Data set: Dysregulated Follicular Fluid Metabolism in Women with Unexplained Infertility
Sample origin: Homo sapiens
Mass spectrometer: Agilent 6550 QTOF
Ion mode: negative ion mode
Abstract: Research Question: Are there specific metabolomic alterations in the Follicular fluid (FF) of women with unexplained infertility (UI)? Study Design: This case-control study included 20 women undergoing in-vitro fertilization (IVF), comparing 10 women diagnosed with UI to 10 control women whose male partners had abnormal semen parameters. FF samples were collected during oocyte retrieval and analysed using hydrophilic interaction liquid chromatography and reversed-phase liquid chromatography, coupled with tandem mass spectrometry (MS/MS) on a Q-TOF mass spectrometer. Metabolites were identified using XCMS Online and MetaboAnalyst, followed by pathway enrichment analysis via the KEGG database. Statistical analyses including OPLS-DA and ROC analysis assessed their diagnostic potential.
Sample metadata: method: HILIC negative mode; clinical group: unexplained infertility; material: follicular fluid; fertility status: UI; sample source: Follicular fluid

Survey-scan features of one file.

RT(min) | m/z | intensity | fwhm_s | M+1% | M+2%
6.56 | 737.222 | 1.6e3 | 19 | - | -
6.56 | 535.158 | 1.4e3 | 19 | - | -
6.56 | 627.164 | 1.4e3 | 25 | - | -
6.56 | 629.164 | 8.0e2 | 23 | - | -
6.64 | 183.026 | 4.5e3 | 33 | - | -
6.64 | 533.175 | 4.4e3 | 19 | - | -
6.64 | 513.131 | 4.2e3 | 19 | - | -
6.64 | 477.126 | 3.5e3 | 24 | - | -
6.64 | 425.084 | 1.7e3 | 52 | - | -
6.64 | 227.055 | 1.6e3 | 39 | - | -
6.64 | 497.105 | 1.4e3 | 23 | - | -
6.64 | 595.127 | 1.2e3 | 33 | - | -
6.64 | 261.055 | 1.1e3 | 24 | - | -
6.64 | 267.058 | 9.8e2 | 88 | - | -
6.64 | 613.110 | 8.4e2 | 62 | - | -
6.64 | 723.189 | 7.6e2 | 110 | - | -
6.64 | 718.596 | 7.3e2 | 28 | - | -
6.64 | 578.134 | 6.9e2 | 33 | - | -
6.64 | 732.597 | 5.5e2 | 19 | - | -
6.64 | 325.009 | 5.3e2 | 29 | - | -
6.72 | 189.051 | 4.1e3 | 19 | - | -
6.72 | 213.013 | 3.8e3 | 29 | - | -
6.72 | 255.058 | 3.2e3 | 44 | 20 | 56
6.72 | 311.093 | 2.9e3 | 33 | - | -
6.72 | 557.156 | 1.5e3 | 52 | - | -
6.72 | 483.064 | 1.4e3 | 48 | - | -
6.72 | 559.162 | 1.3e3 | 19 | - | -
6.72 | 483.114 | 1.2e3 | 52 | - | -
6.72 | 207.030 | 1.0e3 | 57 | - | -
6.72 | 603.231 | 9.5e2 | 19 | - | -
6.72 | 123.042 | 8.8e2 | 28 | - | -
6.72 | 233.999 | 8.4e2 | 133 | - | -
6.80 | 357.097 | 4.5e3 | 47 | - | -
6.80 | 202.105 | 4.2e3 | 19 | - | -
6.80 | 464.078 | 3.8e3 | 33 | - | -
6.80 | 340.119 | 2.4e3 | 24 | - | -
6.80 | 495.109 | 2.1e3 | 19 | - | -
6.80 | 162.016 | 2.0e3 | 377 | - | -
6.80 | 255.817 | 1.9e3 | 24 | - | -
6.80 | 193.028 | 1.1e3 | 48 | - | -
6.80 | 145.044 | 8.1e2 | 38 | - | -
6.88 | 435.120 | 4.6e3 | 34 | 27 | -
6.88 | 371.113 | 3.4e3 | 14 | - | -
6.88 | 437.110 | 1.8e3 | 33 | - | -
6.88 | 217.105 | 1.6e3 | 38 | - | -
6.88 | 589.166 | 7.8e2 | 19 | - | -
6.96 | 445.151 | 1.8e3 | 29 | - | -
6.96 | 164.069 | 1.6e3 | 24 | - | -
6.96 | 625.134 | 1.4e3 | 28 | - | -
6.96 | 661.110 | 9.8e2 | 19 | - | -
6.96 | 591.188 | 8.1e2 | 24 | - | -
7.03 | 439.083 | 4.2e3 | 38 | 19 | -
7.03 | 241.045 | 1.4e3 | 29 | - | -
7.03 | 405.076 | 1.2e3 | 34 | - | -
7.03 | 561.158 | 1.1e3 | 33 | - | -
7.03 | 420.100 | 8.7e2 | 29 | - | -
7.03 | 348.864 | 6.4e2 | 29 | - | -
7.12 | 553.145 | 3.3e3 | 60 | - | -
7.12 | 581.173 | 3.1e3 | 19 | - | -
7.12 | 620.231 | 2.7e3 | 24 | 40 | -
7.12 | 517.164 | 2.3e3 | 34 | - | -
7.12 | 251.071 | 2.1e3 | 24 | - | -
7.12 | 663.208 | 1.7e3 | 19 | - | -
7.12 | 607.255 | 1.2e3 | 29 | - | -
7.12 | 346.866 | 8.2e2 | 33 | - | -
7.12 | 575.213 | 6.0e2 | 29 | - | -
7.19 | 161.006 | 4.9e3 | 57 | - | -
7.19 | 144.042 | 3.7e3 | 57 | - | -
7.19 | 188.089 | 3.1e3 | 24 | - | -
7.19 | 573.151 | 2.7e3 | 33 | 31 | 46
7.19 | 493.091 | 1.6e3 | 24 | - | -
7.19 | 227.099 | 1.6e3 | 28 | - | -
7.19 | 200.053 | 1.3e3 | 33 | - | -
7.19 | 563.176 | 1.3e3 | 50 | - | -
7.19 | 423.179 | 1.1e3 | 45 | - | -
7.19 | 386.127 | 1.0e3 | 47 | - | -
7.19 | 513.118 | 9.6e2 | 29 | - | -
7.19 | 158.078 | 7.7e2 | 34 | - | -
7.28 | 437.099 | 3.9e3 | 20 | 19 | -
7.28 | 475.159 | 3.0e3 | 20 | - | -
7.28 | 429.155 | 2.9e3 | 20 | - | -
7.28 | 559.174 | 2.2e3 | 28 | - | -
7.28 | 391.058 | 2.2e3 | 64 | - | -
7.28 | 621.180 | 1.9e3 | 38 | - | -
7.28 | 220.077 | 1.5e3 | 19 | - | -
7.28 | 445.075 | 9.6e2 | 34 | - | -
7.36 | 475.118 | 3.8e3 | 39 | 32 | -
7.36 | 455.111 | 1.9e3 | 38 | - | -
7.36 | 793.227 | 1.3e3 | 25 | - | -
7.36 | 611.180 | 1.1e3 | 28 | - | -
7.36 | 339.087 | 7.2e2 | 29 | - | -
7.45 | 551.094 | 3.8e3 | 29 | 22 | -
7.45 | 323.090 | 1.9e3 | 78 | - | -
7.45 | 321.150 | 1.2e3 | 19 | - | -
7.45 | 581.141 | 1.1e3 | 24 | - | -
7.45 | 530.166 | 1.0e3 | 29 | - | -
7.45 | 693.217 | 6.8e2 | 38 | - | -
7.45 | 518.058 | 5.6e2 | 19 | - | -
7.51 | 459.164 | 3.7e3 | 25 | - | -
7.51 | 115.918 | 1.2e3 | 196 | - | -
7.51 | 655.182 | 1.1e3 | 31 | - | -
7.51 | 498.137 | 1.0e3 | 19 | - | -
7.51 | 241.042 | 6.4e2 | 24 | - | -
7.59 | 523.134 | 5.0e3 | 25 | - | -
7.59 | 583.154 | 3.2e3 | 50 | 28 | 42
7.59 | 547.179 | 2.3e3 | 35 | - | -
7.59 | 710.093 | 1.2e3 | 257 | - | -
7.59 | 287.145 | 1.2e3 | 97 | - | -
7.59 | 261.005 | 7.6e2 | 93 | - | -
7.59 | 298.031 | 7.5e2 | 48 | - | -
7.59 | 283.038 | 7.1e2 | 35 | - | -
7.59 | 525.050 | 7.0e2 | 50 | - | -
7.59 | 477.111 | 6.3e2 | 30 | - | -
7.59 | 397.224 | 6.1e2 | 88 | - | -
7.68 | 392.091 | 4.8e3 | 22 | - | -
7.68 | 373.129 | 4.2e3 | 22 | - | -
7.68 | 519.148 | 4.1e3 | 25 | 24 | -
7.68 | 411.102 | 3.9e3 | 31 | - | -
7.68 | 473.144 | 2.6e3 | 45 | - | -
7.68 | 142.048 | 2.3e3 | 44 | - | -
7.68 | 525.130 | 2.1e3 | 49 | - | -
7.68 | 465.090 | 1.9e3 | 48 | - | -
7.68 | 423.084 | 1.7e3 | 19 | - | -
7.68 | 538.147 | 1.3e3 | 50 | - | -
7.68 | 263.107 | 1.2e3 | 62 | - | -
7.68 | 342.020 | 1.2e3 | 225 | - | -
7.68 | 235.022 | 1.1e3 | 31 | - | -
7.68 | 560.173 | 1.1e3 | 44 | - | -
7.68 | 609.138 | 9.0e2 | 73 | - | -
7.68 | 139.002 | 8.1e2 | 35 | - | -
7.68 | 138.017 | 8.0e2 | 362 | - | -
7.68 | 718.591 | 8.0e2 | 50 | - | -
7.68 | 222.838 | 4.9e2 | 19 | - | -
7.77 | 335.140 | 4.2e3 | 22 | - | -
7.77 | 173.089 | 4.1e3 | 16 | - | -
7.77 | 144.063 | 3.4e3 | 40 | - | -
7.77 | 491.152 | 3.0e3 | 30 | - | -
7.77 | 189.037 | 2.5e3 | 66 | - | -
7.77 | 300.080 | 2.4e3 | 17 | - | -
7.77 | 160.058 | 2.2e3 | 22 | - | -
7.77 | 227.055 | 1.7e3 | 45 | - | -
7.77 | 245.111 | 1.3e3 | 30 | - | -
7.77 | 197.077 | 1.2e3 | 30 | - | -
7.77 | 365.076 | 1.2e3 | 54 | - | -
7.77 | 249.971 | 9.0e2 | 188 | - | -
7.77 | 275.045 | 8.2e2 | 40 | - | -
7.77 | 397.165 | 6.8e2 | 54 | - | -
7.77 | 627.135 | 6.4e2 | 36 | - | -
7.77 | 734.597 | 5.2e2 | 46 | - | -
7.87 | 615.164 | 3.5e3 | 48 | 31 | -
7.87 | 623.194 | 3.2e3 | 26 | - | -
7.87 | 759.224 | 2.4e3 | 31 | - | -
7.87 | 236.076 | 2.3e3 | 26 | - | -
7.87 | 241.067 | 1.9e3 | 44 | - | -
7.87 | 289.160 | 1.8e3 | 39 | - | -
7.87 | 217.104 | 1.8e3 | 44 | - | -
7.87 | 365.139 | 1.4e3 | 20 | - | -
7.87 | 292.027 | 1.3e3 | 26 | - | -
7.87 | 580.161 | 1.3e3 | 21 | - | -
7.87 | 171.016 | 1.2e3 | 92 | - | -
7.87 | 135.892 | 1.2e3 | 243 | - | -
7.87 | 387.156 | 1.2e3 | 21 | - | -
7.87 | 499.123 | 8.9e2 | 35 | - | -
7.87 | 613.260 | 8.7e2 | 58 | - | -
7.87 | 171.828 | 8.5e2 | 169 | - | -
7.87 | 401.125 | 6.9e2 | 39 | - | -
7.87 | 399.341 | 6.9e2 | 48 | - | -
7.87 | 365.241 | 5.8e2 | 40 | - | -
7.95 | 577.190 | 4.8e3 | 44 | 27 | -
7.95 | 218.064 | 4.3e3 | 48 | - | -
7.95 | 527.132 | 3.7e3 | 25 | - | -
7.95 | 244.114 | 3.0e3 | 29 | - | -
7.95 | 118.048 | 2.1e3 | 38 | - | -
7.95 | 453.098 | 1.8e3 | 51 | - | -
7.95 | 597.089 | 1.2e3 | 25 | - | -
7.95 | 369.077 | 8.8e2 | 39 | - | -
7.95 | 599.087 | 7.1e2 | 38 | - | -
7.95 | 617.056 | 7.0e2 | 116 | - | -
8.02 | 280.098 | 3.5e3 | 38 | - | -
8.02 | 475.159 | 3.1e3 | 35 | - | -
8.02 | 537.112 | 2.4e3 | 35 | - | -
8.02 | 383.113 | 2.2e3 | 47 | - | -
8.02 | 169.830 | 1.9e3 | 125 | - | -
8.02 | 361.217 | 1.6e3 | 28 | - | -
8.02 | 146.079 | 1.4e3 | 19 | - | -
8.02 | 245.073 | 1.3e3 | 42 | - | -
8.02 | 255.051 | 1.2e3 | 58 | - | -
8.02 | 595.130 | 9.9e2 | 181 | - | -
8.02 | 115.037 | 7.9e2 | 69 | - | -
8.02 | 715.195 | 6.9e2 | 35 | - | -
8.02 | 171.064 | 6.3e2 | 22 | - | -
8.02 | 657.376 | 5.6e2 | 22 | - | -
8.02 | 283.259 | 5.4e2 | 88 | - | -
8.11 | 238.067 | 4.5e3 | 38 | - | -
8.11 | 643.173 | 1.8e3 | 36 | - | -
8.11 | 190.066 | 1.6e3 | 44 | - | -
8.11 | 130.048 | 1.4e3 | 27 | - | -
8.11 | 253.020 | 1.2e3 | 49 | - | -
8.11 | 193.013 | 1.0e3 | 44 | - | -
8.11 | 645.169 | 8.2e2 | 31 | - | -
8.11 | 407.085 | 7.9e2 | 36 | - | -
8.11 | 617.169 | 6.9e2 | 32 | - | -
8.18 | 237.058 | 3.8e3 | 36 | - | -
8.18 | 211.024 | 3.5e3 | 32 | - | -
8.18 | 505.168 | 2.4e3 | 39 | - | -
8.18 | 681.200 | 2.3e3 | 22 | - | -
8.18 | 577.129 | 1.6e3 | 142 | 37 | -
8.18 | 635.194 | 1.6e3 | 23 | - | -
8.18 | 244.078 | 1.6e3 | 48 | - | -
8.18 | 307.134 | 1.5e3 | 36 | - | -
8.18 | 146.022 | 1.3e3 | 262 | - | -
8.18 | 185.059 | 1.1e3 | 33 | - | -
8.18 | 290.078 | 1.0e3 | 27 | - | -
8.18 | 125.896 | 9.1e2 | 189 | - | -
8.18 | 123.008 | 8.5e2 | 27 | - | -
8.18 | 232.078 | 8.1e2 | 53 | - | -
8.18 | 252.050 | 7.3e2 | 31 | - | -
8.18 | 351.050 | 6.9e2 | 22 | - | -
8.18 | 523.268 | 5.7e2 | 38 | - | -
8.18 | 841.133 | 5.6e2 | 66 | - | -
8.25 | 134.035 | 3.2e3 | 32 | - | -
8.25 | 426.155 | 2.7e3 | 27 | - | -
8.25 | 149.057 | 2.2e3 | 31 | - | -
8.25 | 405.170 | 1.9e3 | 42 | - | -
8.25 | 185.042 | 1.6e3 | 62 | - | -
8.25 | 131.034 | 1.3e3 | 27 | - | -
8.25 | 321.074 | 1.3e3 | 36 | - | -
8.25 | 309.168 | 1.2e3 | 258 | - | -
8.25 | 167.833 | 1.1e3 | 174 | - | -
8.25 | 277.051 | 1.1e3 | 77 | - | -
8.25 | 212.063 | 1.0e3 | 22 | - | -
8.25 | 158.975 | 9.5e2 | 116 | - | -
8.25 | 129.053 | 9.5e2 | 27 | - | -
8.25 | 116.925 | 7.0e2 | 144 | - | -
8.25 | 298.028 | 6.8e2 | 47 | - | -
8.25 | 657.191 | 6.0e2 | 28 | - | -
8.33 | 318.077 | 4.2e3 | 27 | - | -
8.33 | 479.114 | 4.1e3 | 18 | - | -
8.33 | 376.095 | 4.0e3 | 17 | - | -
8.33 | 191.052 | 3.4e3 | 56 | - | -
8.33 | 283.077 | 3.1e3 | 36 | - | -
8.33 | 261.129 | 3.1e3 | 85 | - | -
8.33 | 145.011 | 2.8e3 | 32 | - | -
8.33 | 155.042 | 2.6e3 | 22 | - | -
8.33 | 775.218 | 2.3e3 | 22 | - | -
8.33 | 266.083 | 1.3e3 | 32 | - | -
8.33 | 739.242 | 1.3e3 | 22 | - | -
8.33 | 777.212 | 9.3e2 | 18 | - | -
8.33 | 363.158 | 9.1e2 | 36 | - | -
8.33 | 118.027 | 7.9e2 | 120 | - | -
8.33 | 711.099 | 6.6e2 | 43 | - | -
8.33 | 732.596 | 5.9e2 | 77 | - | -
8.41 | 665.205 | 4.5e3 | 32 | 34 | -
8.41 | 319.078 | 3.0e3 | 42 | - | -
8.41 | 136.859 | 3.0e3 | 429 | - | -
8.41 | 257.134 | 1.6e3 | 36 | - | -
8.41 | 326.117 | 1.5e3 | 29 | - | -
8.41 | 221.029 | 1.4e3 | 56 | - | -
8.41 | 718.597 | 1.2e3 | 115 | - | -
8.41 | 412.135 | 1.1e3 | 22 | - | -
8.41 | 425.082 | 1.0e3 | 66 | - | -
8.41 | 331.169 | 9.8e2 | 107 | - | -
8.41 | 150.029 | 8.9e2 | 17 | - | -
8.41 | 165.017 | 8.7e2 | 120 | - | -
8.41 | 283.031 | 8.7e2 | 47 | - | -
8.41 | 164.035 | 8.2e2 | 22 | - | -
8.41 | 174.011 | 8.1e2 | 18 | - | -
8.41 | 290.060 | 8.0e2 | 38 | - | -
8.41 | 371.900 | 8.0e2 | 80 | - | -
8.41 | 271.043 | 7.5e2 | 31 | - | -
8.41 | 308.104 | 7.4e2 | 32 | - | -
8.41 | 297.148 | 7.4e2 | 116 | - | -
8.41 | 435.138 | 6.6e2 | 32 | - | -
8.41 | 775.111 | 6.4e2 | 18 | - | -
8.47 | 333.186 | 3.2e3 | 28 | - | -
8.47 | 343.206 | 1.8e3 | 34 | - | -
8.47 | 213.083 | 1.7e3 | 18 | - | -
8.47 | 256.994 | 1.6e3 | 34 | - | -
8.47 | 214.104 | 1.5e3 | 28 | - | -
8.47 | 377.179 | 9.6e2 | 75 | - | -
8.47 | 251.038 | 9.3e2 | 42 | - | -
8.47 | 397.224 | 7.8e2 | 77 | - | -
8.47 | 279.104 | 7.5e2 | 18 | - | -
8.47 | 433.167 | 7.3e2 | 52 | - | -
8.47 | 734.595 | 6.9e2 | 38 | - | -
8.47 | 398.110 | 6.7e2 | 38 | - | -
8.56 | 569.134 | 4.4e3 | 19 | - | -
8.56 | 154.048 | 2.4e3 | 34 | - | -
8.56 | 359.090 | 1.8e3 | 62 | - | -
8.56 | 381.042 | 1.6e3 | 43 | - | -
8.56 | 571.135 | 1.6e3 | 32 | - | -
8.56 | 163.037 | 1.4e3 | 43 | - | -
8.56 | 635.049 | 1.3e3 | 224 | - | -
8.56 | 139.037 | 1.1e3 | 47 | - | -
8.56 | 716.587 | 1.0e3 | 188 | - | -
8.56 | 213.046 | 9.6e2 | 54 | - | -
8.56 | 222.838 | 8.1e2 | 85 | - | -
8.56 | 587.166 | 7.8e2 | 34 | - | -
8.63 | 593.133 | 4.3e3 | 152 | - | -
8.63 | 159.026 | 3.2e3 | 66 | - | -
8.63 | 435.082 | 2.7e3 | 179 | - | -
8.63 | 389.107 | 2.1e3 | 83 | - | -
8.63 | 200.088 | 2.0e3 | 43 | - | -
8.63 | 423.122 | 2.0e3 | 48 | - | -
8.63 | 261.056 | 1.8e3 | 97 | - | -
8.63 | 307.046 | 1.6e3 | 29 | - | -
8.63 | 295.152 | 1.4e3 | 19 | - | -
8.63 | 874.253 | 1.4e3 | 25 | - | -
8.63 | 211.067 | 1.3e3 | 25 | - | -
8.63 | 219.118 | 1.2e3 | 96 | - | -
8.63 | 135.040 | 1.1e3 | 80 | - | -
8.63 | 151.035 | 1.0e3 | 96 | - | -
8.63 | 124.038 | 8.7e2 | 68 | - | -
8.63 | 299.021 | 7.2e2 | 48 | - | -
8.72 | 324.088 | 3.0e3 | 20 | - | -
8.72 | 222.072 | 3.0e3 | 39 | - | -
8.72 | 387.098 | 2.6e3 | 30 | - | -
8.72 | 421.163 | 2.5e3 | 34 | - | -
8.72 | 827.256 | 2.4e3 | 20 | - | -
8.72 | 249.091 | 2.2e3 | 54 | - | -
8.72 | 465.130 | 1.8e3 | 52 | - | -
8.72 | 405.109 | 1.0e3 | 49 | - | -
8.72 | 220.841 | 9.9e2 | 116 | - | -
8.72 | 201.037 | 8.8e2 | 25 | - | -
8.72 | 269.047 | 8.7e2 | 34 | - | -
8.72 | 499.235 | 6.8e2 | 85 | - | -
8.81 | 393.111 | 3.3e3 | 54 | 21 | -
8.81 | 395.060 | 2.5e3 | 35 | - | -
8.81 | 507.135 | 1.4e3 | 38 | - | -
8.81 | 307.099 | 1.1e3 | 81 | - | -
8.81 | 729.226 | 1.1e3 | 54 | - | -
8.81 | 259.115 | 1.0e3 | 44 | - | -
8.81 | 285.140 | 7.7e2 | 20 | - | -
8.81 | 397.094 | 7.5e2 | 45 | - | -
8.81 | 123.042 | 7.4e2 | 52 | - | -
8.81 | 313.049 | 6.0e2 | 45 | - | -
8.89 | 109.027 | 2.6e3 | 66 | - | -
8.89 | 489.152 | 1.3e3 | 29 | - | -
8.89 | 469.168 | 1.2e3 | 35 | - | -
8.89 | 217.845 | 1.2e3 | 85 | - | -
8.89 | 361.091 | 1.1e3 | 39 | - | -
8.89 | 163.001 | 1.1e3 | 251 | - | -
8.89 | 317.023 | 1.1e3 | 54 | - | -
8.89 | 250.035 | 9.3e2 | 77 | - | -
8.89 | 415.105 | 9.1e2 | 50 | - | -
8.89 | 201.080 | 8.4e2 | 29 | - | -
8.89 | 258.814 | 7.8e2 | 48 | - | -
8.97 | 215.098 | 2.9e3 | 35 | - | -
8.97 | 349.144 | 2.8e3 | 19 | - | -
8.97 | 227.053 | 2.1e3 | 134 | - | -
8.97 | 273.026 | 2.0e3 | 26 | - | -
8.97 | 226.964 | 1.6e3 | 35 | - | -
8.97 | 347.128 | 1.5e3 | 30 | - | -
8.97 | 263.145 | 1.4e3 | 59 | - | -
8.97 | 311.072 | 1.3e3 | 81 | - | -
8.97 | 273.092 | 1.2e3 | 39 | - | -
8.97 | 148.989 | 8.1e2 | 19 | - | -
8.97 | 828.118 | 6.2e2 | 29 | - | -
9.06 | 200.052 | 2.2e3 | 29 | - | -
9.06 | 257.063 | 1.9e3 | 159 | - | -
9.06 | 170.014 | 1.6e3 | 187 | - | -
9.06 | 145.047 | 1.4e3 | 170 | - | -
9.06 | 221.008 | 1.2e3 | 19 | - | -
9.06 | 155.031 | 1.0e3 | 39 | - | -
9.06 | 196.055 | 9.1e2 | 53 | - | -
9.06 | 297.092 | 8.2e2 | 34 | - | -
9.06 | 259.071 | 7.8e2 | 40 | - | -
9.06 | 547.069 | 7.0e2 | 43 | - | -
9.12 | 265.143 | 4.7e3 | 265 | - | -
9.12 | 188.088 | 3.9e3 | 29 | - | -
9.12 | 437.138 | 3.8e3 | 44 | 29 | -
9.12 | 215.050 | 2.7e3 | 33 | - | -
9.12 | 495.141 | 2.6e3 | 37 | - | -
9.12 | 233.098 | 2.4e3 | 72 | - | -
9.12 | 153.016 | 2.2e3 | 224 | - | -
9.12 | 214.068 | 1.8e3 | 37 | - | -
9.12 | 303.139 | 1.7e3 | 95 | - | -
9.12 | 219.046 | 1.2e3 | 121 | - | -
9.12 | 305.062 | 1.1e3 | 37 | - | -
9.12 | 473.066 | 8.8e2 | 90 | - | -
9.12 | 335.923 | 7.3e2 | 68 | - | -
9.12 | 267.053 | 6.8e2 | 61 | - | -
9.12 | 141.016 | 6.6e2 | 39 | - | -
9.12 | 511.177 | 6.6e2 | 53 | - | -
9.20 | 333.046 | 2.5e3 | 29 | - | -
9.20 | 403.186 | 2.0e3 | 40 | - | -
9.20 | 325.179 | 2.0e3 | 231 | - | -
9.20 | 179.045 | 1.3e3 | 42 | - | -
9.20 | 402.137 | 1.2e3 | 58 | - | -
9.20 | 307.051 | 9.1e2 | 29 | - | -
9.20 | 118.027 | 6.5e2 | 35 | - | -
9.30 | 156.038 | 3.2e3 | 38 | - | -
9.30 | 187.022 | 3.1e3 | 74 | - | -
9.30 | 216.083 | 2.9e3 | 28 | - | -
9.30 | 144.028 | 2.3e3 | 28 | - | -
9.30 | 232.060 | 2.0e3 | 33 | - | -
9.30 | 148.040 | 1.9e3 | 19 | - | -
9.30 | 589.183 | 1.6e3 | 28 | - | -
9.30 | 386.139 | 1.5e3 | 20 | - | -
9.30 | 377.211 | 1.1e3 | 63 | - | -
